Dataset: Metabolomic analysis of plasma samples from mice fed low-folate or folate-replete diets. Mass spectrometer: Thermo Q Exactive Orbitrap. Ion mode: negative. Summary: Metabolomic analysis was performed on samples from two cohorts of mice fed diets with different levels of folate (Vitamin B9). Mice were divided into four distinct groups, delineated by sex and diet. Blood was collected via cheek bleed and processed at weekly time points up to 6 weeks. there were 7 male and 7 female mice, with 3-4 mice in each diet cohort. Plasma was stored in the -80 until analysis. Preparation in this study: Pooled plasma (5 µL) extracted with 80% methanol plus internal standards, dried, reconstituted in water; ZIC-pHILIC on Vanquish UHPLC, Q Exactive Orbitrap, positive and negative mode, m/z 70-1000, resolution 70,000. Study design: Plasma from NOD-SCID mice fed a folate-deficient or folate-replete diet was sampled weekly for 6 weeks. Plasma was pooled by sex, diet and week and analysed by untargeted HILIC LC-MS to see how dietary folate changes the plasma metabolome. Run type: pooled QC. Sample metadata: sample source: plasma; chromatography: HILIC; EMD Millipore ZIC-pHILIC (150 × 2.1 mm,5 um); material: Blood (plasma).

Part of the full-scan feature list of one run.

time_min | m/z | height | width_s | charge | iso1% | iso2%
6.13 | 235.040 | 2.6e4 | 14 | - | - | -
6.13 | 132.092 | 2.6e4 | 11 | - | - | -
6.13 | 131.085 | 2.3e4 | 10 | - | - | -
6.15 | 283.164 | 7.5e4 | 12 | - | - | -
6.15 | 329.049 | 5.3e4 | 17 | - | - | -
6.15 | 136.101 | 4.5e4 | 17 | - | - | -
6.15 | 130.092 | 3.2e4 | 23 | - | - | -
6.15 | 219.078 | 2.8e4 | 18 | - | - | -
6.15 | 299.914 | 2.5e4 | 31 | - | - | -
6.15 | 164.984 | 2.5e4 | 29 | - | - | -
6.15 | 199.954 | 2.3e4 | 29 | - | - | -
6.17 | 116.036 | 9.3e4 | 15 | - | - | -
6.17 | 311.070 | 7.4e4 | 12 | - | - | -
6.17 | 343.064 | 6.7e4 | 17 | - | - | -
6.17 | 130.093 | 3.9e4 | 16 | - | - | -
6.17 | 166.062 | 3.9e4 | 26 | - | - | -
6.17 | 130.083 | 3.8e4 | 13 | - | - | -
6.17 | 305.053 | 2.5e4 | 11 | - | - | -
6.17 | 241.072 | 2.5e4 | 14 | - | - | -
6.17 | 74.025 | 2.3e4 | 13 | - | - | -
6.19 | 268.071 | 4.2e4 | 15 | - | - | -
6.19 | 157.014 | 3.8e4 | 18 | - | - | -
6.19 | 170.102 | 2.8e4 | 86 | - | - | -
6.21 | 449.026 | 1.1e5 | 15 | 1 | 24 | -
6.21 | 478.162 | 7.5e4 | 17 | 1 | 25 | -
6.21 | 160.062 | 4.8e4 | 26 | - | - | -
6.21 | 169.018 | 4.1e4 | 12 | - | - | -
6.21 | 130.084 | 3.1e4 | 10 | - | - | -
6.21 | 406.135 | 2.9e4 | 11 | - | - | -
6.21 | 395.021 | 2.6e4 | 12 | - | - | -
6.21 | 448.029 | 2.5e4 | 15 | - | - | -
6.21 | 210.114 | 2.4e4 | 47 | - | - | -
6.23 | 289.056 | 2.1e5 | 17 | 1 | 12 | -
6.23 | 116.072 | 1.3e5 | 14 | - | - | -
6.23 | 230.115 | 4.5e4 | 13 | - | - | -
6.23 | 178.073 | 4.2e4 | 15 | - | - | -
6.23 | 305.030 | 2.6e4 | 15 | - | - | -
6.23 | 118.051 | 2.5e4 | 25 | - | - | -
6.25 | 125.900 | 1.5e5 | 64 | - | - | -
6.25 | 527.002 | 4.3e4 | 12 | - | - | -
